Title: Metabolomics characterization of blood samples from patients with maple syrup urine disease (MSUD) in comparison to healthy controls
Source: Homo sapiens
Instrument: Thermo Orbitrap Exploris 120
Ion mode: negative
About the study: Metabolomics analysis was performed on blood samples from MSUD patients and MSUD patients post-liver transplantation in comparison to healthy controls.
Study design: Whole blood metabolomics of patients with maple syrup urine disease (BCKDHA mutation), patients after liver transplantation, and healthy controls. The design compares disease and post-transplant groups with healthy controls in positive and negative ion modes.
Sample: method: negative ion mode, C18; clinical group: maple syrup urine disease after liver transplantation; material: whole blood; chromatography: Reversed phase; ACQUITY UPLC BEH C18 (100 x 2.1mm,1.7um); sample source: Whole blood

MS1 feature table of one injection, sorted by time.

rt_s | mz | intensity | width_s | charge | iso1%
130 | 240.925 | 1.1e5 | 9 | - | -
130 | 523.364 | 9.2e4 | 3 | 1 | 38
130 | 600.331 | 7.0e4 | 3 | - | -
130 | 347.259 | 4.8e4 | 4 | - | -
130 | 779.567 | 4.7e4 | 3 | - | -
130 | 278.188 | 4.7e4 | 6 | - | -
130 | 862.617 | 4.6e4 | 3 | - | -
130 | 68.996 | 4.3e4 | 14 | - | -
130 | 211.170 | 4.2e4 | 2 | - | -
130 | 218.031 | 3.9e5 | 27 | - | -
130 | 619.289 | 1.7e5 | 3 | 1 | 27
130 | 386.277 | 1.4e5 | 3 | - | -
130 | 405.268 | 9.0e4 | 19 | - | -
130 | 205.014 | 7.3e4 | 11 | - | -
130 | 883.534 | 5.9e4 | 15 | - | -
130 | 387.273 | 2.1e5 | 2 | 1 | 28
130 | 235.170 | 2.0e5 | 4 | - | -
130 | 151.023 | 1.5e5 | 24 | - | -
130 | 103.024 | 1.4e5 | 42 | - | -
130 | 544.268 | 1.2e5 | 4 | 1 | 40
130 | 725.532 | 9.9e4 | 20 | - | -
130 | 321.244 | 8.0e4 | 8 | - | -
130 | 629.003 | 7.9e4 | 3 | - | -
130 | 381.263 | 6.3e4 | 2 | - | -
130 | 723.516 | 5.7e4 | 5 | - | -
130 | 700.500 | 4.7e4 | 10 | - | -
131 | 498.263 | 1.7e5 | 3 | 1 | 31
131 | 342.270 | 1.4e5 | 3 | - | -
131 | 568.982 | 8.3e4 | 2 | - | -
131 | 749.532 | 6.2e4 | 17 | - | -
131 | 329.270 | 4.7e4 | 3 | - | -
131 | 353.200 | 7.6e5 | 2 | 1 | 19
131 | 217.035 | 1.7e5 | 28 | - | -
131 | 249.186 | 1.2e5 | 4 | - | -
131 | 277.217 | 8.9e4 | 3 | - | -
131 | 429.205 | 7.2e4 | 2 | - | -
131 | 452.286 | 6.5e4 | 10 | - | -
131 | 371.317 | 6.0e4 | 2 | - | -
131 | 217.050 | 5.4e4 | 17 | - | -
131 | 117.021 | 5.3e4 | 15 | - | -
131 | 663.029 | 5.1e4 | 2 | - | -
131 | 227.074 | 4.9e4 | 3 | - | -
131 | 480.333 | 4.5e4 | 2 | - | -
131 | 120.032 | 4.3e5 | 29 | - | -
131 | 670.038 | 2.1e5 | 3 | 1 | 18
131 | 291.200 | 1.8e5 | 6 | - | -
131 | 183.012 | 1.6e5 | 5 | - | -
131 | 636.238 | 1.3e5 | 2 | 1 | 30
131 | 695.414 | 1.1e5 | 3 | - | -
131 | 595.289 | 9.8e4 | 2 | - | -
131 | 211.929 | 7.4e4 | 15 | - | -
131 | 858.522 | 7.0e4 | 14 | - | -
131 | 576.331 | 5.6e4 | 3 | - | -
131 | 775.597 | 5.5e4 | 9 | - | -
131 | 886.674 | 4.6e4 | 6 | - | -
131 | 714.508 | 4.5e4 | 10 | - | -
131 | 237.971 | 4.5e4 | 8 | - | -
131 | 159.103 | 4.2e4 | 4 | - | -
131 | 679.024 | 4.2e4 | 2 | - | -
131 | 516.191 | 4.2e4 | 1 | - | -
131 | 425.110 | 4.4e5 | 3 | 1 | 19
131 | 407.187 | 3.6e5 | 5 | 1 | 24
131 | 283.228 | 1.4e5 | 9 | - | -
131 | 431.193 | 1.2e5 | 9 | - | -
131 | 502.144 | 1.1e5 | 3 | - | -
131 | 521.349 | 1.0e5 | 4 | - | -
131 | 431.209 | 9.8e4 | 4 | - | -
131 | 81.296 | 9.0e4 | 4 | - | -
131 | 567.282 | 8.7e4 | 2 | - | -
131 | 747.566 | 8.7e4 | 13 | - | -
131 | 657.459 | 8.1e4 | 4 | - | -
131 | 423.161 | 7.8e4 | 4 | - | -
131 | 673.358 | 7.7e4 | 3 | - | -
131 | 826.597 | 7.1e4 | 22 | - | -
131 | 238.948 | 6.7e4 | 21 | - | -
131 | 659.342 | 5.8e4 | 2 | - | -
131 | 775.561 | 5.5e4 | 7 | - | -
131 | 637.360 | 4.6e4 | 2 | - | -
131 | 782.534 | 4.4e4 | 7 | - | -
131 | 119.024 | 4.4e4 | 4 | - | -
132 | 337.184 | 2.0e5 | 5 | - | -
132 | 709.429 | 1.1e5 | 3 | 1 | 41
132 | 501.146 | 1.0e5 | 3 | - | -
132 | 705.194 | 8.0e4 | 3 | - | -
132 | 426.136 | 6.6e4 | 4 | - | -
132 | 383.143 | 5.4e4 | 2 | - | -
132 | 275.202 | 2.6e5 | 4 | - | -
132 | 668.457 | 1.9e5 | 16 | 1 | 49
132 | 515.189 | 1.5e5 | 3 | - | -
132 | 205.160 | 9.2e4 | 4 | - | -
132 | 388.180 | 7.6e4 | 4 | - | -
132 | 885.670 | 7.1e4 | 18 | - | -
132 | 430.212 | 5.2e4 | 3 | - | -
132 | 479.118 | 5.1e4 | 2 | - | -
132 | 397.227 | 4.7e5 | 2 | 1 | 18
132 | 669.297 | 1.6e5 | 5 | 1 | 43
132 | 804.400 | 1.3e5 | 3 | 1 | 65
132 | 446.233 | 7.9e4 | 4 | - | -
132 | 812.545 | 7.7e4 | 30 | - | -
132 | 204.018 | 5.6e4 | 10 | - | -
132 | 378.157 | 4.8e4 | 2 | - | -
132 | 580.339 | 2.5e5 | 3 | 1 | 38
132 | 323.190 | 1.7e5 | 3 | - | -
132 | 118.036 | 1.1e5 | 19 | - | -
132 | 430.318 | 9.0e4 | 2 | - | -
132 | 68.002 | 6.2e4 | 29 | - | -
132 | 434.299 | 4.6e4 | 3 | - | -
132 | 302.963 | 4.3e4 | 4 | - | -
133 | 626.347 | 1.4e5 | 3 | 1 | 46
133 | 699.497 | 1.1e5 | 16 | - | -
133 | 355.285 | 7.1e4 | 6 | - | -
133 | 248.582 | 5.3e4 | 4 | - | -
133 | 116.072 | 4.1e4 | 4 | - | -
133 | 524.278 | 7.0e5 | 4 | 1 | 25
133 | 410.162 | 4.5e5 | 4 | 1 | 22
133 | 225.186 | 2.9e5 | 4 | 1 | 21
133 | 276.205 | 5.7e4 | 2 | - | -
133 | 117.056 | 5.5e4 | 11 | - | -
133 | 507.273 | 5.1e4 | 3 | - | -
133 | 404.105 | 5.0e4 | 6 | - | -
133 | 417.322 | 4.6e4 | 4 | - | -
133 | 836.426 | 4.4e4 | 1 | - | -
133 | 108.032 | 4.3e4 | 4 | - | -
133 | 646.189 | 6.2e5 | 4 | 1 | 49
133 | 119.033 | 2.1e5 | 38 | - | -
133 | 441.253 | 2.0e5 | 3 | - | -
133 | 672.188 | 1.9e5 | 5 | 1 | 53
133 | 650.139 | 1.0e5 | 3 | - | -
133 | 677.158 | 9.3e4 | 4 | 1 | 48
133 | 367.285 | 7.2e4 | 7 | - | -
133 | 790.125 | 4.9e4 | 2 | - | -
133 | 791.124 | 4.8e4 | 3 | - | -
133 | 644.193 | 4.5e4 | 3 | - | -
133 | 162.030 | 4.1e4 | 1 | - | -
133 | 447.312 | 4.1e4 | 2 | - | -
134 | 632.173 | 3.4e5 | 4 | 1 | 32
134 | 660.168 | 2.1e5 | 4 | 1 | 37
134 | 696.165 | 1.5e5 | 4 | 1 | 50
134 | 433.328 | 8.3e4 | 3 | - | -
134 | 371.317 | 8.3e4 | 2 | - | -
134 | 764.523 | 4.9e4 | 2 | - | -
134 | 75.021 | 4.6e4 | 3 | - | -
134 | 163.037 | 4.6e4 | 2 | - | -
134 | 187.134 | 4.1e4 | 2 | - | -
134 | 438.270 | 2.5e5 | 13 | - | -
134 | 525.380 | 2.2e5 | 3 | 1 | 35
134 | 403.195 | 1.8e5 | 4 | 1 | 32
134 | 74.910 | 1.5e5 | 3 | - | -
134 | 201.957 | 1.2e5 | 6 | - | -
134 | 485.279 | 9.8e4 | 2 | - | -
134 | 668.171 | 7.7e4 | 2 | - | -
134 | 512.299 | 5.8e4 | 4 | - | -
134 | 173.118 | 4.9e4 | 14 | - | -
134 | 171.030 | 4.6e4 | 12 | - | -
134 | 526.315 | 3.8e5 | 2 | 1 | 27
134 | 311.259 | 1.1e5 | 8 | - | -
134 | 430.354 | 8.8e4 | 2 | - | -
134 | 529.305 | 7.2e4 | 2 | - | -
134 | 428.338 | 6.6e4 | 5 | - | -
134 | 456.333 | 5.3e4 | 3 | - | -
134 | 527.298 | 1.1e5 | 5 | - | -
134 | 782.498 | 7.3e4 | 10 | - | -
134 | 329.270 | 4.4e4 | 3 | - | -
135 | 251.202 | 2.1e5 | 4 | - | -
135 | 407.242 | 1.3e5 | 2 | - | -
135 | 406.245 | 8.4e4 | 2 | - | -
135 | 824.545 | 6.9e4 | 9 | - | -
135 | 437.274 | 6.8e4 | 15 | - | -
135 | 529.205 | 4.9e4 | 2 | - | -
135 | 408.279 | 4.8e4 | 2 | - | -
135 | 602.347 | 4.0e5 | 4 | 1 | 38
135 | 552.331 | 1.8e5 | 4 | 1 | 27
135 | 135.042 | 1.7e5 | 165 | - | -
135 | 367.231 | 1.2e5 | 6 | - | -
135 | 367.216 | 8.7e4 | 3 | - | -
135 | 377.253 | 7.3e4 | 3 | - | -
135 | 445.224 | 7.1e4 | 2 | - | -
135 | 671.475 | 6.0e4 | 2 | - | -
135 | 437.177 | 5.3e4 | 5 | - | -
135 | 489.323 | 4.8e4 | 6 | - | -
135 | 582.282 | 4.4e4 | 1 | - | -
135 | 239.060 | 2.6e5 | 4 | - | -
135 | 424.178 | 2.4e5 | 3 | 1 | 22
135 | 422.328 | 1.3e5 | 2 | - | -
135 | 361.187 | 8.5e4 | 4 | - | -
135 | 588.331 | 8.1e4 | 2 | - | -
135 | 528.273 | 8.0e4 | 4 | - | -
135 | 460.246 | 5.6e4 | 6 | - | -
135 | 467.289 | 5.2e4 | 3 | - | -
135 | 305.216 | 5.1e4 | 5 | - | -
135 | 515.162 | 5.1e4 | 2 | - | -
135 | 299.202 | 2.7e5 | 2 | 1 | 23
135 | 213.186 | 2.4e5 | 5 | 1 | 14
135 | 421.203 | 1.9e5 | 5 | 1 | 26
135 | 468.333 | 1.4e5 | 2 | - | -
135 | 315.235 | 9.0e4 | 5 | - | -
135 | 439.125 | 8.5e4 | 4 | - | -
135 | 800.581 | 7.7e4 | 19 | - | -
135 | 519.348 | 6.3e4 | 4 | - | -
135 | 84.800 | 5.2e4 | 4 | - | -
